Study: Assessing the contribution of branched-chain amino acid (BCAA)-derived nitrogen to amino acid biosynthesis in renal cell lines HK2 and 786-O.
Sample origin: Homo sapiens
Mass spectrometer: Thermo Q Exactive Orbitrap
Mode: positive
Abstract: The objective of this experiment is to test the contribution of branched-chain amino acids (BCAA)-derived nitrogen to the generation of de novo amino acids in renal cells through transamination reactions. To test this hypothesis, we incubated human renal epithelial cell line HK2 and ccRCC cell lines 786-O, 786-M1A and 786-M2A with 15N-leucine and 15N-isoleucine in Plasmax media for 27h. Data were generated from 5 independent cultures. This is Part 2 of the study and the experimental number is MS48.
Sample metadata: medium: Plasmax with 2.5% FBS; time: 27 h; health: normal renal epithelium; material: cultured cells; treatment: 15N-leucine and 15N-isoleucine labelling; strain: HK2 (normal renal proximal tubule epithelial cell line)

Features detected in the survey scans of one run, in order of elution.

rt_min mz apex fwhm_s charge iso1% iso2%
21.43 350.325 3.8e5 12 1 24 -
21.43 290.185 3.4e5 23 - - -
21.43 336.309 2.4e5 19 - - -
21.43 364.341 2.1e5 17 - - -
21.43 230.247 1.6e5 14 - - -
21.43 228.195 1.0e5 38 - - -
21.43 306.245 9.4e4 23 - - -
21.43 179.106 9.3e4 257 - - -
21.43 252.158 8.8e4 110 - - -
21.46 338.265 7.3e5 14 1 21 -
21.46 121.966 1.6e5 87 - - -
21.46 278.210 1.0e5 19 - - -
21.46 264.252 8.8e4 22 - - -
21.46 354.239 8.6e4 12 - - -
21.48 258.278 2.1e5 17 - - -
21.48 292.283 1.3e5 16 - - -
21.48 306.299 1.3e5 19 - - -
21.48 289.272 8.7e4 23 - - -
21.50 244.226 2.5e5 15 - - -
21.50 301.140 1.7e5 26 - - -
21.52 279.158 1.1e6 44 - - -
21.52 344.314 2.5e5 14 - - -
21.52 196.169 1.1e5 23 - - -
21.52 235.179 8.6e4 25 - - -
21.54 98.984 9.5e5 10 - - -
21.54 205.085 1.7e5 30 - - -
21.54 123.964 8.8e4 65 - - -
21.56 315.252 1.2e5 23 - - -
21.56 150.026 1.1e5 92 - - -
21.56 366.296 1.0e5 16 - - -
21.58 208.169 1.3e5 32 - - -
21.58 272.257 1.2e5 21 - - -
21.58 132.076 1.1e5 13 - - -
21.61 238.179 1.9e5 36 - - -
21.61 221.153 9.8e4 23 - - -
21.61 254.247 9.2e4 21 - - -
21.63 228.231 1.3e5 22 - - -
21.65 200.200 2.1e5 25 - - -
21.65 222.184 1.0e5 21 - - -
21.65 247.179 9.8e4 29 - - -
21.65 186.185 9.2e4 36 - - -
21.67 220.169 8.5e5 18 1 15 -
21.72 419.314 1.6e5 34 1 34 -
21.74 98.984 8.9e5 38 - - -
21.74 202.179 3.5e5 96 - - -
21.74 181.169 9.1e4 35 - - -
21.76 139.050 1.2e5 128 - - -
21.80 447.345 8.7e4 56 - - -
21.82 139.122 8.7e4 41 - - -
21.93 144.988 9.3e4 12 - - -
21.95 100.112 1.0e6 261 - - -
21.95 195.185 9.4e4 18 - - -
22.06 372.231 3.4e5 22 - - -
22.06 144.987 9.2e4 26 - - -
22.10 462.359 8.8e4 94 - - -
22.13 373.234 9.5e4 26 - - -
22.21 151.032 1.0e6 41 - - -
22.23 132.076 2.6e5 6 - - -
22.30 83.060 1.1e6 60 - - -
22.34 98.984 7.8e5 58 - - -
22.47 137.070 3.6e5 7 - - -
22.47 104.107 8.7e4 14 - - -
22.56 144.987 9.3e4 47 - - -
22.81 144.975 1.0e5 19 - - -
22.84 358.215 1.8e5 32 - - -
23.05 315.299 1.5e5 36 - - -
23.29 144.975 1.0e5 8 - - -
23.35 144.987 9.4e4 47 - - -
23.44 144.976 8.5e4 37 - - -
23.61 304.299 1.0e6 30 1 22 -
23.70 101.071 9.7e5 114 - - -
23.74 98.984 7.1e5 25 - - -
23.74 144.987 8.7e4 30 - - -
23.92 98.984 7.2e5 19 - - -
24.04 144.976 1.1e5 45 - - -
24.06 84.044 1.0e6 203 - - -
24.19 98.984 7.0e5 13 - - -
24.35 98.984 7.1e5 12 - - -
24.39 144.987 9.4e4 53 - - -
24.56 98.984 6.5e5 17 - - -
